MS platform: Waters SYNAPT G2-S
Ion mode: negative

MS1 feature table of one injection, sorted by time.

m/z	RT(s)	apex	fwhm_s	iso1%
111.233	48	6.2e2	6	-
619.032	48	6.0e2	5	-
556.926	48	4.2e2	5	-
192.980	48	4.1e2	6	-
209.011	48	3.1e2	6	-
505.044	49	1.9e3	4	-
391.030	49	1.7e3	4	-
182.997	49	9.4e2	6	-
359.156	49	7.6e2	10	-
695.184	49	6.2e2	6	-
127.040	50	3.4e3	4	-
271.056	50	3.2e3	4	-
103.040	50	2.8e3	4	-
389.106	50	2.5e3	7	21
317.048	50	2.0e3	4	-
251.077	50	1.3e3	3	-
430.040	50	1.2e3	4	-
295.102	50	7.0e2	7	-
348.922	50	5.3e2	7	-
286.055	50	4.9e2	7	-
335.061	50	4.1e2	17	-
347.038	51	4.3e3	5	-
224.023	51	3.6e3	4	-
190.072	51	3.1e3	3	-
156.030	51	2.4e3	4	-
160.061	51	2.1e3	6	-
290.087	51	2.0e3	5	-
267.109	51	1.8e3	3	-
112.040	51	1.3e3	3	-
373.038	51	9.4e2	6	-
200.056	51	9.1e2	4	-
278.087	51	8.0e2	3	-
216.051	51	7.5e2	12	-
377.083	51	6.8e2	5	-
207.014	51	5.9e2	9	-
203.067	51	3.9e2	5	-
369.064	51	3.8e2	5	-
114.056	51	3.5e2	5	-
291.033	51	3.1e2	7	-
145.014	52	4.3e3	4	-
297.118	52	2.4e3	4	-
173.057	52	2.3e3	5	-
256.093	52	2.1e3	4	-
187.073	52	1.9e3	4	-
244.976	52	1.6e3	7	-
145.025	52	1.4e3	4	-
158.046	52	1.3e3	6	-
389.011	52	1.0e3	5	-
110.025	52	6.8e2	4	-
307.066	52	6.3e2	5	-
359.045	52	5.8e2	5	-
142.051	52	5.1e2	5	-
282.031	52	4.1e2	9	-
179.055	52	3.6e2	4	-
204.051	53	5.3e3	4	-
305.016	53	4.6e3	3	-
346.054	53	3.2e3	3	-
124.040	53	2.9e3	3	-
473.042	53	2.8e3	3	-
211.001	53	2.7e3	3	-
111.020	53	2.4e3	4	-
189.981	53	2.2e3	3	-
113.024	53	2.2e3	4	-
174.041	53	2.1e3	4	-
130.051	53	1.6e3	5	-
236.023	53	1.5e3	4	-
131.035	53	1.5e3	4	-
206.012	53	1.5e3	4	-
165.019	53	1.3e3	8	-
289.050	53	1.3e3	6	-
141.019	53	1.1e3	4	-
300.071	53	9.7e2	3	-
313.112	53	9.4e2	4	-
328.074	53	8.7e2	7	-
514.077	53	8.2e2	5	-
168.981	53	7.7e2	8	-
279.017	53	6.6e2	13	-
511.102	53	6.3e2	4	-
274.038	53	6.2e2	6	-
893.278	53	5.6e2	6	-
186.041	53	4.7e2	12	-
181.015	53	3.8e2	6	-
321.081	53	3.4e2	4	-
287.041	54	5.4e3	5	-
128.035	54	4.8e3	6	-
329.086	54	3.3e3	3	17
206.049	54	1.4e3	3	-
133.051	54	1.3e3	5	-
227.023	54	1.1e3	5	-
284.044	54	8.3e2	5	-
194.013	54	6.5e2	6	-
205.035	55	3.6e3	7	-
268.049	55	2.0e3	9	-
236.970	55	7.3e2	8	-
387.016	57	4.1e3	6	-
369.005	57	2.8e3	6	-
347.024	57	2.7e3	5	-
420.999	57	1.9e3	5	-
402.990	57	1.6e3	5	-
365.035	57	1.5e3	4	-
252.018	57	1.3e3	8	-
384.979	57	1.3e3	6	-
442.046	57	5.9e2	5	-
376.068	57	4.3e2	7	-
405.026	58	3.9e3	5	-
343.027	58	1.9e3	6	-
360.024	58	1.5e3	4	-
442.980	58	5.8e2	7	-
417.945	58	4.6e2	5	-
253.049	58	4.3e2	12	-
477.122	59	4.9e3	4	19
467.088	59	3.3e3	4	25
338.048	59	2.6e3	4	-
281.027	59	2.5e3	6	-
216.098	59	1.5e3	6	-
303.081	59	1.5e3	10	-
350.107	59	1.0e3	4	-
218.013	59	8.1e2	9	-
424.970	59	4.6e2	6	-
419.116	60	4.8e3	5	17
219.992	60	2.6e3	3	-
173.093	60	1.7e3	4	-
368.058	60	1.7e3	3	-
206.996	60	1.4e3	5	-
250.039	60	1.2e3	5	-
331.067	60	1.1e3	5	-
336.038	60	9.9e2	5	-
292.048	60	8.2e2	4	-
266.033	60	7.6e2	5	-
163.040	60	7.0e2	8	-
102.056	60	6.9e2	14	-
222.042	60	6.5e2	8	-
325.111	60	6.2e2	4	-
435.076	60	5.1e2	4	-
322.893	60	4.3e2	9	-
396.048	60	3.9e2	8	-
291.064	60	3.7e2	9	-
150.042	61	5.6e3	3	-
195.033	61	5.3e3	4	-
113.024	61	4.0e3	9	-
219.008	61	2.7e3	4	-
187.072	61	2.7e3	6	-
179.021	61	2.1e3	4	-
144.067	61	2.1e3	7	-
170.046	61	2.0e3	13	-
403.098	61	1.8e3	4	-
141.020	61	1.8e3	8	-
366.021	61	1.6e3	3	-
299.136	61	1.4e3	4	-
181.012	61	1.0e3	4	-
258.061	61	1.0e3	4	-
131.035	61	9.2e2	6	-
305.050	61	8.7e2	5	-
225.052	61	8.0e2	4	-
133.015	61	6.9e2	6	-
204.051	61	6.8e2	3	-
588.103	61	6.3e2	7	-
126.056	61	3.9e2	8	-
146.046	61	3.7e2	10	-
470.091	62	5.2e3	9	24
622.170	62	3.5e3	4	-
151.040	62	2.9e3	4	-
173.082	62	2.8e3	3	-
472.146	62	2.8e3	4	-
315.071	62	2.7e3	3	-
189.040	62	2.4e3	6	-
383.117	62	1.6e3	4	-
615.223	62	1.5e3	3	-
321.081	62	1.4e3	4	-
259.044	62	1.3e3	3	-
177.040	62	1.3e3	4	-
345.971	62	1.3e3	5	-
133.051	62	1.2e3	6	-
417.033	62	1.0e3	11	35
663.127	62	9.5e2	7	-
279.071	62	8.6e2	12	-
246.062	62	8.1e2	9	-
314.017	62	6.3e2	10	-
234.007	62	5.9e2	5	-
262.038	62	5.6e2	11	-
218.049	62	4.8e2	15	-
345.083	62	4.8e2	8	-
306.918	62	4.7e2	7	-
306.898	62	3.9e2	11	-
469.053	62	3.9e2	5	-
457.073	62	3.7e2	7	-
348.121	62	3.5e2	4	-
187.025	63	4.8e3	4	-
142.051	63	4.3e3	4	-
100.040	63	3.0e3	4	-
186.041	63	1.9e3	5	-
101.024	63	1.2e3	6	-
546.091	63	1.1e3	3	-
202.072	63	7.0e2	5	-
400.009	63	7.0e2	7	-
404.028	63	6.9e2	6	-
251.023	63	6.9e2	5	-
357.081	63	4.8e2	4	-
274.987	63	3.6e2	5	-
254.033	64	3.4e3	3	-
231.098	64	2.9e3	4	-
180.067	64	2.9e3	6	-
342.118	64	2.5e3	4	-
382.135	64	2.1e3	4	-
364.124	64	1.8e3	3	-
551.157	64	1.6e3	4	-
189.060	64	8.8e2	13	-
322.053	64	6.3e2	6	-
305.088	64	5.7e2	6	-
323.018	64	5.6e2	9	-
290.087	64	3.9e2	6	-
323.095	64	3.7e2	8	-
282.005	65	5.5e3	4	-
201.088	65	4.8e3	5	-
160.062	65	3.0e3	3	-
329.050	65	2.9e3	5	-
199.007	65	2.9e3	4	-
424.046	65	2.1e3	6	-
307.023	65	1.8e3	6	-
253.039	65	1.6e3	5	-
215.002	65	1.4e3	4	-
155.035	65	1.3e3	6	-
227.020	65	9.9e2	6	-
100.077	65	4.4e2	10	-
171.030	65	3.3e2	8	-
297.978	66	4.8e3	5	-
271.009	66	2.8e3	6	-
234.991	66	2.4e3	5	-
217.035	66	2.3e3	6	-
173.987	66	2.1e3	7	-
257.077	66	2.1e3	5	-
217.976	66	2.0e3	6	-
145.014	66	1.9e3	7	-
199.024	66	1.8e3	6	-
396.051	66	1.8e3	4	-
257.027	66	1.7e3	7	-
230.067	66	1.6e3	5	-
193.035	66	1.5e3	6	-
183.029	66	1.0e3	7	-
232.028	66	9.0e2	6	-
327.130	66	8.1e2	7	-
103.040	66	7.8e2	7	-
369.045	66	6.7e2	8	-
138.020	66	6.3e2	9	-
492.072	66	6.2e2	8	-
221.007	66	5.3e2	8	-
294.064	66	4.5e2	10	-
341.146	66	3.6e2	7	-
451.108	66	3.4e2	14	-
426.062	66	3.3e2	10	-
258.044	68	3.1e3	6	-
295.103	68	2.3e3	7	-
203.104	68	1.9e3	5	-
355.066	68	1.7e3	8	-
188.986	68	1.7e3	11	-
190.966	68	1.6e3	10	-
128.071	68	1.4e3	5	-
203.997	68	1.2e3	5	-
771.319	68	1.1e3	4	-
282.064	68	7.5e2	8	-
549.107	68	6.7e2	9	-
310.058	68	4.1e2	12	-
244.082	68	3.8e2	13	-
353.047	68	3.6e2	14	-
229.081	68	3.0e2	6	-
130.051	69	2.4e3	6	-
272.040	69	1.4e3	6	-
503.047	69	1.1e3	6	-
232.082	69	1.1e3	6	-
286.103	69	1.0e3	6	-
160.024	69	8.3e2	3	-
608.179	69	7.8e2	4	-
340.067	69	7.4e2	5	-
246.098	69	7.4e2	7	-
160.039	69	6.8e2	4	-
280.086	69	6.0e2	3	-
312.071	69	5.0e2	11	-
257.060	70	3.6e3	3	-
357.085	70	3.3e3	8	-
286.002	70	2.2e3	5	-
200.056	70	2.2e3	7	10
300.071	70	1.6e3	8	-
340.984	70	1.4e3	4	-
360.091	70	9.2e2	6	-
206.047	70	8.5e2	4	-
121.029	70	5.1e2	7	-
304.102	70	4.7e2	23	-
270.059	70	4.4e2	7	-
243.098	70	3.7e2	7	-
206.996	71	3.9e3	3	-
346.053	71	1.9e3	7	-
301.056	71	1.6e3	8	-
222.044	71	1.1e3	7	-
179.035	71	1.0e3	4	-
497.111	71	1.0e3	9	-
211.001	71	8.6e2	6	-
197.045	71	7.8e2	5	-
407.026	71	5.6e2	5	-
234.043	71	5.1e2	3	-
156.067	71	5.0e2	13	-
439.133	71	4.3e2	9	-
345.078	71	4.2e2	7	-
267.108	72	4.2e3	4	-
204.981	72	2.5e3	19	-
218.066	72	2.0e3	4	-
254.990	72	1.1e3	11	-
335.043	72	1.0e3	10	-
402.992	72	1.0e3	4	-
296.115	72	8.7e2	6	-
283.089	72	7.2e2	4	-
650.060	72	4.9e2	6	-
319.066	73	4.6e3	4	-
381.053	73	3.1e3	4	-
167.035	73	2.0e3	8	-
622.183	73	1.8e3	4	-
397.025	73	1.4e3	3	-
252.029	73	1.1e3	4	-
361.076	73	7.8e2	4	-
629.046	73	7.7e2	10	-
387.016	73	5.1e2	5	-
279.017	73	5.0e2	13	-
289.055	74	3.8e3	4	11
532.034	74	1.5e3	7	-
172.061	74	1.1e3	4	-
369.006	74	1.1e3	5	-
204.088	74	1.0e3	4	-
170.083	74	7.6e2	5	-
499.067	74	5.4e2	6	-
357.040	74	4.1e2	8	-
515.119	74	3.1e2	6	-
143.035	75	3.9e3	13	-
565.076	75	2.7e3	4	-
308.080	75	2.4e3	11	-
277.001	75	2.2e3	4	-
162.023	75	2.0e3	13	-
281.027	75	1.8e3	5	-
165.022	75	1.8e3	5	-
432.123	75	1.3e3	3	-
471.923	75	1.1e3	6	-
384.979	75	9.1e2	6	-
365.156	75	7.4e2	6	-
275.075	75	6.8e2	6	-
158.925	75	5.4e2	10	-
504.076	75	5.1e2	6	-
363.086	75	4.0e2	12	-
629.054	75	4.0e2	8	-
188.986	76	5.0e3	5	-
148.040	76	2.5e3	4	-
536.040	76	1.8e3	4	-
120.046	76	1.5e3	5	-
184.061	76	1.4e3	5	-
362.049	76	1.1e3	7	-
614.236	76	1.0e3	5	38
343.066	76	8.7e2	8	-
117.056	76	8.0e2	9	-
136.039	76	7.3e2	5	-
103.004	76	6.8e2	6	-
399.938	76	4.9e2	4	-
200.953	76	3.0e2	6	-
519.095	77	3.1e3	5	29
231.992	77	2.9e3	4	-
308.098	77	2.0e3	4	-
243.098	77	1.7e3	4	-
306.063	77	1.0e3	7	-
157.014	77	9.9e2	6	-
148.973	77	8.9e2	7	-
313.055	77	8.0e2	7	-
215.002	77	7.9e2	5	-
226.988	77	6.9e2	10	-
154.051	77	5.7e2	6	-
435.074	77	4.8e2	7	-
262.002	77	4.1e2	7	-
133.051	77	4.0e2	6	-
202.072	79	3.4e3	6	-
657.094	79	2.4e3	8	-
320.935	79	1.5e3	8	-
295.129	79	1.4e3	4	-
336.908	79	1.3e3	7	-
317.098	79	1.1e3	4	-
492.071	79	6.7e2	4	-
217.989	79	6.2e2	8	-
139.040	79	6.0e2	9	-
343.914	79	6.0e2	11	-
140.072	79	5.0e2	7	-
389.108	79	4.4e2	11	-
383.118	80	4.3e3	6	-
186.077	80	3.9e3	9	-
232.028	80	2.6e3	3	-
250.039	80	2.6e3	6	-
147.066	80	2.1e3	6	-
179.035	80	1.4e3	4	-
129.056	80	8.4e2	5	-
341.105	80	7.8e2	21	-
260.077	80	6.1e2	10	-
154.015	80	4.7e2	4	-
276.107	80	4.7e2	11	-
233.095	80	3.0e2	10	-
651.091	81	1.3e3	4	-
142.087	81	1.1e3	6	-
248.971	81	9.7e2	4	-
